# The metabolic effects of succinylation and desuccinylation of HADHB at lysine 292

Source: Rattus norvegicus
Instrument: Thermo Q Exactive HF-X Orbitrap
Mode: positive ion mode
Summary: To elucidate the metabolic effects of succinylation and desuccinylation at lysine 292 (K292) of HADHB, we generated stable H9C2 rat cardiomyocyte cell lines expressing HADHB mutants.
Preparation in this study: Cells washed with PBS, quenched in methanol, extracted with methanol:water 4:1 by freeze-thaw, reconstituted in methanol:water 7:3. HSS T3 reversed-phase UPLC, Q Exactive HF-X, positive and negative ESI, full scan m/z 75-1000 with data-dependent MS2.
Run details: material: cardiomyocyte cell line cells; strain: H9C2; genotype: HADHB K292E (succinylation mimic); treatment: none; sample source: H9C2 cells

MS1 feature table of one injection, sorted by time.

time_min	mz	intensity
5.87	289.158	9.7e5
5.87	205.122	9.6e5
5.87	812.610	9.3e5
5.87	196.004	9.2e5
5.88	269.211	5.2e6
5.88	272.221	5.0e6
5.88	254.211	4.6e6
5.88	278.175	4.4e6
5.88	525.304	1.7e6
5.88	285.204	1.4e6
5.88	351.213	1.3e6
5.88	445.186	1.2e6
5.88	361.274	1.1e6
5.88	142.123	1.0e6
5.88	149.132	9.6e5
5.88	260.132	8.9e5
5.88	503.299	8.8e5
5.89	265.091	7.5e6
5.89	226.060	4.8e6
5.89	252.017	3.9e6
5.89	207.032	3.9e6
5.89	266.088	3.5e6
5.89	249.059	3.3e6
5.89	266.070	2.6e6
5.89	226.043	2.5e6
5.89	324.229	2.4e6
5.89	181.041	2.0e6
5.89	250.055	2.0e6
5.89	227.040	1.8e6
5.89	146.019	1.1e6
5.89	136.940	1.1e6
5.91	322.258	1.1e7
5.91	327.214	8.7e6
5.91	305.232	4.8e6
5.91	347.299	4.3e6
5.91	707.535	2.4e6
5.91	809.584	2.1e6
5.91	701.564	1.9e6
5.91	161.132	1.7e6
5.91	702.552	1.6e6
5.91	768.556	1.5e6
5.91	729.585	1.3e6
5.91	335.278	1.2e6
5.91	287.222	1.1e6
5.92	273.091	1.1e7
5.92	201.163	1.5e6
5.92	744.557	1.4e6
5.92	776.555	1.4e6
5.92	83.067	1.3e6
5.92	151.062	8.9e5
5.93	255.159	9.4e6
5.93	237.184	4.1e6
5.93	133.033	1.5e6
5.93	480.308	1.4e6
5.93	778.568	1.2e6
5.93	514.357	1.1e6
5.94	371.239	7.6e6
5.94	329.229	7.5e6
5.94	307.247	6.8e6
5.94	219.174	6.3e6
5.94	109.065	5.3e6
5.94	274.224	4.0e6
5.94	349.258	3.0e6
5.94	426.306	2.3e6
5.94	717.594	2.1e6
5.94	332.316	1.8e6
5.94	702.542	1.8e6
5.94	522.229	1.7e6
5.96	351.273	8.3e6
5.96	97.065	5.6e6
5.96	373.255	4.7e6
5.96	368.301	3.1e6
5.96	747.575	1.7e6
5.97	410.310	9.0e6
5.97	256.264	4.8e6
5.97	706.602	3.3e6
5.97	207.138	2.3e6
5.97	415.267	1.6e6
5.98	91.846	1.1e7
5.98	847.607	9.3e6
5.98	245.153	7.8e6
5.98	91.738	7.3e6
5.98	435.300	6.5e6
5.98	89.820	6.4e6
5.98	177.091	6.2e6
5.98	94.322	5.8e6
5.98	217.188	5.4e6
5.98	790.613	4.9e6
5.98	89.823	4.8e6
5.98	91.850	4.7e6
5.98	323.267	4.6e6
5.98	413.320	4.6e6
5.98	206.401	4.0e6
5.98	432.294	3.9e6
5.98	247.133	3.8e6
5.98	248.175	3.8e6
5.98	340.271	3.7e6
5.98	247.169	3.7e6
5.98	94.326	3.7e6
5.98	261.185	3.6e6
5.98	145.101	3.5e6
5.98	313.216	3.5e6
5.98	91.958	3.5e6
5.98	233.154	3.4e6
5.98	216.183	3.4e6
5.98	347.147	3.4e6
5.98	841.652	3.4e6
5.98	357.275	3.4e6
5.98	243.204	3.3e6
5.98	647.440	3.2e6
5.98	881.548	3.2e6
5.98	219.187	3.1e6
5.98	246.159	3.0e6
5.98	273.185	2.9e6
5.98	206.653	2.8e6
5.98	206.414	2.8e6
5.98	486.374	2.8e6
5.98	115.054	2.7e6
5.98	429.341	2.5e6
5.98	259.169	2.4e6
5.98	259.236	2.3e6
5.98	107.584	2.2e6
5.98	185.132	2.1e6
5.98	89.569	2.1e6
5.98	107.588	2.1e6
5.98	94.574	2.1e6
5.98	262.190	2.1e6
5.98	90.074	2.0e6
5.98	245.220	2.0e6
5.98	246.650	1.9e6
5.98	90.071	1.9e6
5.98	203.173	1.9e6
5.98	199.148	1.8e6
5.98	231.204	1.8e6
5.98	451.272	1.7e6
5.98	94.577	1.6e6
5.98	488.350	1.2e6
5.99	429.189	5.5e6
5.99	205.086	4.2e6
5.99	267.163	4.0e6
5.99	163.142	3.9e6
5.99	225.149	3.2e6
5.99	355.264	2.7e6
5.99	822.611	2.2e6
5.99	159.117	2.1e6
5.99	454.338	1.9e6
5.99	274.189	1.7e6
5.99	309.205	1.5e6
5.99	370.222	1.5e6
5.99	502.367	1.3e6
5.99	241.180	1.2e6
5.99	93.141	1.2e6
6.01	511.297	7.6e6
6.01	551.292	5.2e6
6.01	132.035	1.7e6
6.01	171.076	1.6e6
6.01	351.213	1.6e6
6.01	133.101	1.5e6
6.01	112.051	9.6e5
6.02	249.148	4.6e6
6.02	217.159	2.4e6
6.02	510.267	2.3e6
6.02	923.612	1.9e6
6.02	473.353	1.8e6
6.02	120.026	1.7e6
6.02	291.197	1.6e6
6.02	224.020	1.6e6
6.02	163.075	1.5e6
6.02	228.232	1.4e6
6.02	141.091	1.3e6
6.02	397.215	1.1e6
6.02	98.060	1.1e6
6.03	177.127	2.2e6
6.03	223.170	1.3e6
6.03	222.055	1.1e6
6.03	106.065	1.0e6
6.04	233.118	7.6e6
6.04	195.065	1.1e6
6.04	173.078	1.0e6
6.04	151.061	9.8e5
6.04	284.221	9.2e5
6.05	304.285	3.0e6
6.05	283.189	1.6e6
6.05	379.027	1.3e6
6.05	171.138	1.2e6
6.05	284.099	1.1e6
6.05	149.132	1.1e6
6.05	257.267	1.1e6
6.07	280.264	7.0e6
6.07	298.273	7.0e6
6.07	325.168	3.0e6
6.07	251.164	1.3e6
6.07	133.530	1.2e6
6.07	610.187	1.1e6
6.07	448.206	1.0e6
6.08	84.045	4.4e6
6.08	89.060	1.2e6
6.09	80.050	1.1e7
6.09	322.258	5.9e6
6.09	327.214	5.4e6
